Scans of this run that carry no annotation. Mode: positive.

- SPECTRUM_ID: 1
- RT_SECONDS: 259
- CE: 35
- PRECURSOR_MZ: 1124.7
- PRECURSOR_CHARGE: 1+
mass	relative abundance
1066.6	100
1065.7	96
1106.7	26
1105.7	22
995.6	8
994.6	8
1096.7	4
1038.7	4
1095.6	3
1037.6	3
863.5	2
END

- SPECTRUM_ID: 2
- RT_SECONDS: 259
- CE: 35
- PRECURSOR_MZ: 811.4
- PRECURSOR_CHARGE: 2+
mass	relative abundance
736.7	100
680.1	44
737.6	20
788.1	18
722.7	14
1164.6	13
1165.6	12
666.1	11
681.0	8
793.3	8
1065.5	6
801.7	5
789.0	5
1222.6	5
1221.5	5
1066.4	5
727.7	5
1166.6	4
723.4	4
667.0	4
994.5	3
995.4	3
794.1	2
456.3	2
728.5	2
END

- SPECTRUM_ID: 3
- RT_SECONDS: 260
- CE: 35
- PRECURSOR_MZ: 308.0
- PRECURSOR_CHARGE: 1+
mass	relative abundance
280.0	100
244.1	85
265.9	56
202.0	27
245.0	11
175.0	10
209.1	10
208.1	7
180.1	3
237.9	3
223.1	2
END

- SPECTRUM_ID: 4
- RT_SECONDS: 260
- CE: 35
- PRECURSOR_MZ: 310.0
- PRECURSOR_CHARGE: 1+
mass	relative abundance
282.0	100
246.0	66
268.1	51
244.0	32
204.1	18
245.2	13
281.3	11
202.0	10
247.1	9
267.4	8
209.1	7
177.1	7
208.1	5
210.1	4
211.1	4
175.0	3
240.0	3
225.0	2
180.2	2
END

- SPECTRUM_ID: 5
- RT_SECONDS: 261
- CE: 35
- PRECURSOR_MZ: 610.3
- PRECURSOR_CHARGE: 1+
mass	relative abundance
448.2	100
397.3	88
449.2	24
398.3	21
577.3	20
436.1	14
195.1	14
365.2	11
368.3	8
578.3	7
236.1	7
366.2	4
437.2	4
592.3	3
434.2	3
224.3	3
591.2	2
174.2	2
END

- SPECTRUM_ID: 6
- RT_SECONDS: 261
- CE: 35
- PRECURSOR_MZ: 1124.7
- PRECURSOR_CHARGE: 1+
mass	relative abundance
1066.7	100
1065.9	45
1106.6	28
995.7	7
1105.7	5
1038.6	5
1096.6	3
994.6	3
864.5	2
899.5	2
1062.8	2
END

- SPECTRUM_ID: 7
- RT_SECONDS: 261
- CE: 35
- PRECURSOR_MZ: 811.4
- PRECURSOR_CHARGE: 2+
mass	relative abundance
736.7	100
680.5	40
737.4	33
788.6	30
679.9	21
1165.6	18
722.8	14
1164.4	14
666.9	10
666.0	9
1066.5	8
1065.5	8
793.7	8
1222.5	7
1166.7	5
995.5	5
723.6	5
1221.6	4
738.0	4
681.5	4
801.4	4
308.3	4
1067.5	3
994.4	3
794.4	3
1167.6	3
727.9	2
671.6	2
789.4	2
611.5	2
538.2	2
1359.7	2
456.3	2
END

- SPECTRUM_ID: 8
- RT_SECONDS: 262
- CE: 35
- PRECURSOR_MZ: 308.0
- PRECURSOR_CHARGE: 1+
mass	relative abundance
280.0	100
244.1	86
265.9	55
202.0	28
245.1	12
209.1	9
175.0	8
208.2	6
180.1	3
238.0	3
216.0	3
223.0	2
END

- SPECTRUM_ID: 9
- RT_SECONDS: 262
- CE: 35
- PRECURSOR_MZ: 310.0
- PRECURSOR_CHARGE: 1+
mass	relative abundance
282.0	100
268.0	53
246.1	51
244.1	25
204.0	19
245.2	10
202.0	9
247.0	8
209.1	6
177.0	5
208.1	4
210.0	3
175.1	3
END

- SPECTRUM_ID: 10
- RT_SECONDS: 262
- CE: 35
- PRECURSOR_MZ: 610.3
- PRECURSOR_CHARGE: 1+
mass	relative abundance
448.2	100
397.3	86
398.3	23
449.2	23
577.3	19
436.2	13
195.1	13
365.3	12
368.2	9
578.4	8
236.2	6
592.2	3
174.1	3
366.2	3
437.3	3
369.2	2
413.3	2
END

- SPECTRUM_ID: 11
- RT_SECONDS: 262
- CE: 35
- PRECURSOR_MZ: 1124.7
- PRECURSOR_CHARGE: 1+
mass	relative abundance
1066.6	100
1065.7	67
1106.7	26
1105.7	15
995.7	7
994.6	4
1038.7	4
1096.7	3
1037.7	3
863.5	3
1095.6	3
END

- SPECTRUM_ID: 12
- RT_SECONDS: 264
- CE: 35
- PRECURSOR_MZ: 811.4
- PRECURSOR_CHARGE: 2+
mass	relative abundance
736.9	100
680.5	36
1165.6	17
788.4	16
666.2	13
679.9	13
722.8	10
1222.6	7
1164.6	7
737.9	7
727.9	5
793.6	5
1166.6	5
1066.6	4
723.4	4
1221.7	3
794.4	3
995.5	3
681.4	3
801.9	3
667.1	2
994.5	2
308.2	2
1065.7	2
789.5	2
724.1	2
END

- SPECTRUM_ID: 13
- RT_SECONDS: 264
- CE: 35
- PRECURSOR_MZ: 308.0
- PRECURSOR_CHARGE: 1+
mass	relative abundance
280.0	100
244.0	86
266.0	50
202.0	28
245.0	13
175.1	8
208.0	7
209.1	7
180.1	3
238.0	3
223.1	2
216.1	2
END

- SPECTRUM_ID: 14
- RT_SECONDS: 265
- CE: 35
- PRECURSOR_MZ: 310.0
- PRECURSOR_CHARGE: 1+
mass	relative abundance
281.9	100
268.0	50
246.0	43
244.1	22
204.0	18
245.2	9
202.0	9
247.2	7
209.1	6
208.1	5
177.0	4
180.2	3
210.1	3
211.2	2
175.1	2
END

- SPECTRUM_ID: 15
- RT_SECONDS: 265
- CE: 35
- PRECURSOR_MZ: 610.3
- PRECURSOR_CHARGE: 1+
mass	relative abundance
448.2	100
397.2	95
398.3	24
449.3	24
577.3	20
436.2	16
195.1	14
365.3	11
368.2	10
578.3	8
236.2	7
366.3	4
224.2	3
592.4	3
437.3	3
434.2	3
174.1	3
369.3	2
591.4	2
413.3	2
END

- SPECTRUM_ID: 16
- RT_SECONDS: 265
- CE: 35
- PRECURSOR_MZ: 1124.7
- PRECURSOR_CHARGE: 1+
mass	relative abundance
1066.6	100
1065.7	97
1106.6	25
1105.7	22
994.6	7
995.6	7
1038.7	4
1096.7	3
1095.7	3
1037.7	3
863.4	2
864.5	2
END

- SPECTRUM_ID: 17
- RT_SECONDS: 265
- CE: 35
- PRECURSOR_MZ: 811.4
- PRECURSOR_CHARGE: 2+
mass	relative abundance
737.0	100
680.1	51
736.3	29
788.6	20
1165.6	15
722.7	12
666.5	11
681.0	11
1164.5	11
1222.6	9
794.1	8
793.2	6
723.5	6
728.1	6
1066.5	6
665.8	6
1065.4	6
787.8	6
1166.6	5
801.8	4
1221.5	4
737.9	3
994.4	3
308.3	3
995.4	2
439.2	2
1067.5	2
END

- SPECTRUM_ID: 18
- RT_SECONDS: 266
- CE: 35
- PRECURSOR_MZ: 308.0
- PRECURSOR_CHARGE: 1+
mass	relative abundance
280.1	100
244.1	82
265.9	57
202.1	28
209.0	9
245.1	9
175.0	9
208.0	8
216.2	3
180.2	3
223.0	2
238.0	2
END

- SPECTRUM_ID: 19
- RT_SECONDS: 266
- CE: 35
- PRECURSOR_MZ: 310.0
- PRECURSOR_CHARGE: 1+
mass	relative abundance
282.0	100
246.1	62
267.9	62
244.1	31
204.0	20
202.1	10
281.3	10
245.1	9
247.2	8
209.1	6
177.0	6
208.1	5
175.1	4
210.1	3
180.1	2
211.2	2
END

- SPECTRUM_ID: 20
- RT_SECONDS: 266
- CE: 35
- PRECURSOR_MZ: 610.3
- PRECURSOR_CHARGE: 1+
mass	relative abundance
448.2	100
397.2	87
449.2	51
398.3	43
577.2	19
195.1	16
436.2	15
578.3	15
365.2	10
368.2	9
437.3	9
366.3	7
236.2	5
369.3	4
174.2	4
196.1	4
592.3	4
434.1	3
435.4	3
591.3	3
224.2	2
348.4	2
337.4	2
END

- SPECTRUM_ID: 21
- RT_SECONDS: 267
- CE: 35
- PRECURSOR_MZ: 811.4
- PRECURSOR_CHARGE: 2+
mass	relative abundance
737.0	100
680.1	72
736.3	61
788.2	27
1164.5	21
666.1	21
1165.5	17
722.7	16
681.0	14
793.1	10
1065.5	9
1221.6	9
793.9	9
1066.5	7
801.7	7
1222.5	6
1166.6	5
727.7	5
789.1	5
994.5	4
308.2	4
671.5	4
667.1	3
439.2	3
728.4	3
995.5	3
780.3	3
723.6	3
1067.5	2
738.1	2
END

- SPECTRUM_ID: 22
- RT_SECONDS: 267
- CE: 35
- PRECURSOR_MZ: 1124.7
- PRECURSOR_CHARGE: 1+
mass	relative abundance
1066.7	100
1065.6	39
1106.6	26
1105.7	8
995.7	6
1038.6	4
994.6	4
1096.6	3
END

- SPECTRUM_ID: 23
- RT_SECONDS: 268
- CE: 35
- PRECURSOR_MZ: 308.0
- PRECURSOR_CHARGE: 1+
mass	relative abundance
280.0	100
244.1	82
266.0	49
202.1	24
245.0	13
175.0	8
209.2	8
208.2	8
223.0	3
180.1	3
238.1	2
END

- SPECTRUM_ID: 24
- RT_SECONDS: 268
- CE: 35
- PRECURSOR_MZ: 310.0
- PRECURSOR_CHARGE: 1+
mass	relative abundance
282.0	100
246.0	56
267.9	55
244.0	29
204.0	18
245.2	11
202.0	9
247.1	8
208.1	6
209.1	6
177.1	6
280.9	5
211.1	4
175.1	3
210.1	3
240.0	2
225.0	2
END

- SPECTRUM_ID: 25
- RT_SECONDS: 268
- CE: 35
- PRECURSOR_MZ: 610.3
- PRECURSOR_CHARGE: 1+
mass	relative abundance
448.2	100
397.2	85
398.3	35
449.2	35
577.3	18
436.1	16
195.1	14
365.3	12
578.4	10
368.2	8
236.2	7
366.2	6
437.2	4
592.3	3
369.3	3
174.2	3
END

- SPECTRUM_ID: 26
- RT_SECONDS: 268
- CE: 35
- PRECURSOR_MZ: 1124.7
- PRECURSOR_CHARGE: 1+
mass	relative abundance
1066.6	100
1065.7	69
1106.6	25
1105.6	14
995.7	7
994.6	6
1038.7	5
1096.7	4
1095.6	3
1067.7	3
1037.7	2
864.5	2
END

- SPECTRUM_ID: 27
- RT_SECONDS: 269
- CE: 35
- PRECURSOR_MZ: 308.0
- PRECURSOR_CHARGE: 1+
mass	relative abundance
280.0	100
244.1	80
265.9	51
202.0	29
245.1	12
209.2	9
175.0	7
208.0	4
180.0	3
216.0	3
237.9	3
END

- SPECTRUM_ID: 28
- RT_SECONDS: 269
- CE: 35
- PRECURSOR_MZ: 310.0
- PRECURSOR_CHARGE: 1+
mass	relative abundance
282.0	100
246.1	55
267.9	49
244.1	27
204.0	18
202.0	10
247.1	9
209.1	7
245.2	6
177.0	6
208.2	5
240.0	3
211.1	3
175.0	3
210.1	3
180.1	3
END

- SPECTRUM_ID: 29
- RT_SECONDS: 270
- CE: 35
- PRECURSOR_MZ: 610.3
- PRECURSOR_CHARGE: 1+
mass	relative abundance
448.2	100
397.3	85
398.3	21
449.2	20
577.2	18
436.2	14
195.1	12
365.3	10
368.3	9
578.3	8
236.1	7
366.3	4
592.3	4
437.2	3
174.2	3
434.2	2
591.3	2
369.3	2
END

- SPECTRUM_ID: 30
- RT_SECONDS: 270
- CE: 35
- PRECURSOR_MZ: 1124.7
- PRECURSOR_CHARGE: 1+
mass	relative abundance
1066.7	100
1065.7	57
1106.6	26
1105.6	13
995.7	7
994.6	4
1038.7	4
1096.7	4
863.4	2
1095.7	2
1067.7	2
1037.7	2
864.6	2
END

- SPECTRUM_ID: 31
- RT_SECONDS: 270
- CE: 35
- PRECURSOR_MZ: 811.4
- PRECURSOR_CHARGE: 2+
mass	relative abundance
737.0	100
736.3	98
680.0	82
1164.5	27
722.7	22
788.6	21
787.9	18
1165.6	16
665.9	12
1221.6	12
666.5	12
681.0	12
1065.5	11
793.1	10
801.7	10
1066.5	8
794.0	8
1222.6	8
727.7	6
994.4	6
1166.7	5
728.4	4
308.2	4
995.5	4
723.5	4
439.2	3
456.2	3
738.0	3
780.4	3
802.6	3
672.0	3
1223.6	3
671.2	2
538.3	2
END

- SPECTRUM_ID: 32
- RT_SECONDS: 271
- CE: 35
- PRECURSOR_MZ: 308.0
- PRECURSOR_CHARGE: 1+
mass	relative abundance
280.1	100
244.0	84
266.0	54
202.1	24
245.0	12
175.1	12
209.1	11
208.2	7
237.9	5
180.1	3
216.0	2
240.1	2
END

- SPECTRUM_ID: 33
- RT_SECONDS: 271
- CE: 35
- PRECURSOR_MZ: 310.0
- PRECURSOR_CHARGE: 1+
mass	relative abundance
282.0	100
267.9	57
246.1	57
244.1	25
204.0	17
202.0	10
247.1	7
245.2	7
209.2	6
177.1	5
208.1	4
175.1	3
211.1	3
240.0	3
180.1	2
210.1	2
END

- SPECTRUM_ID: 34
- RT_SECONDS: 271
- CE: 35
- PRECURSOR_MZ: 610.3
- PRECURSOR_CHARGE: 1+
mass	relative abundance
448.3	100
397.4	80
449.3	17
577.2	17
398.4	15
436.2	11
195.2	11
365.3	8
368.2	8
578.3	6
236.3	5
366.3	3
592.3	3
437.3	2
434.3	2
END

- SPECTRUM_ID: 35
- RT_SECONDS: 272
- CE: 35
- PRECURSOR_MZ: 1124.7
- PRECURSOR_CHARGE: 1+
mass	relative abundance
1065.7	100
1066.7	98
1106.6	24
1105.6	20
994.6	7
995.7	7
1095.6	4
1038.7	3
1096.6	3
1037.7	3
863.5	3
864.5	2
END

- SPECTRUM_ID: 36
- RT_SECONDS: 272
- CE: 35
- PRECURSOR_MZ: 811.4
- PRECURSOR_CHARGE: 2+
mass	relative abundance
736.9	100
680.2	44
788.6	21
1165.6	19
666.3	13
722.8	11
681.0	10
1222.6	9
793.5	8
1164.4	8
738.0	7
728.1	7
1066.5	6
1166.8	5
794.4	4
667.0	4
995.5	4
723.5	4
1065.5	3
994.5	3
802.4	3
1221.6	3
1067.5	3
1223.7	2
308.3	2
787.8	2
801.7	2
538.3	2
439.2	2
END

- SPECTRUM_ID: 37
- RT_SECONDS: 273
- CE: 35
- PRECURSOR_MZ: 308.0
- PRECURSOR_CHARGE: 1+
mass	relative abundance
280.0	100
244.1	86
265.9	52
202.0	27
245.2	12
209.1	9
175.1	9
208.2	7
238.1	3
180.2	3
223.1	3
216.1	2
END

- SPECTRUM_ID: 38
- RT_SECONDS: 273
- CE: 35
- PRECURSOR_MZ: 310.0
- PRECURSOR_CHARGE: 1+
mass	relative abundance
282.0	100
246.1	54
268.0	51
244.0	28
204.1	16
245.2	10
202.1	9
247.2	9
209.1	6
177.1	5
208.2	5
210.1	3
240.0	3
175.2	3
211.2	2
225.1	2
END

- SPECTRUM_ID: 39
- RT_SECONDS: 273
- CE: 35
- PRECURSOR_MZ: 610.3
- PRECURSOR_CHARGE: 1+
mass	relative abundance
448.2	100
397.2	76
449.3	45
398.3	33
577.3	17
195.1	17
578.4	15
436.2	13
365.3	10
368.2	9
236.2	8
437.2	7
366.2	6
174.2	4
369.3	4
592.2	4
196.2	3
380.0	3
591.2	3
434.3	2
192.0	2
404.1	2
END

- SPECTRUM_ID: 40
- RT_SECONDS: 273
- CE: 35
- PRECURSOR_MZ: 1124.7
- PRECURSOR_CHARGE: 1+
mass	relative abundance
1066.6	100
1065.7	70
1106.6	25
1105.7	15
995.7	7
994.6	6
1096.7	4
1038.7	4
1095.6	4
864.5	2
1067.6	2
END
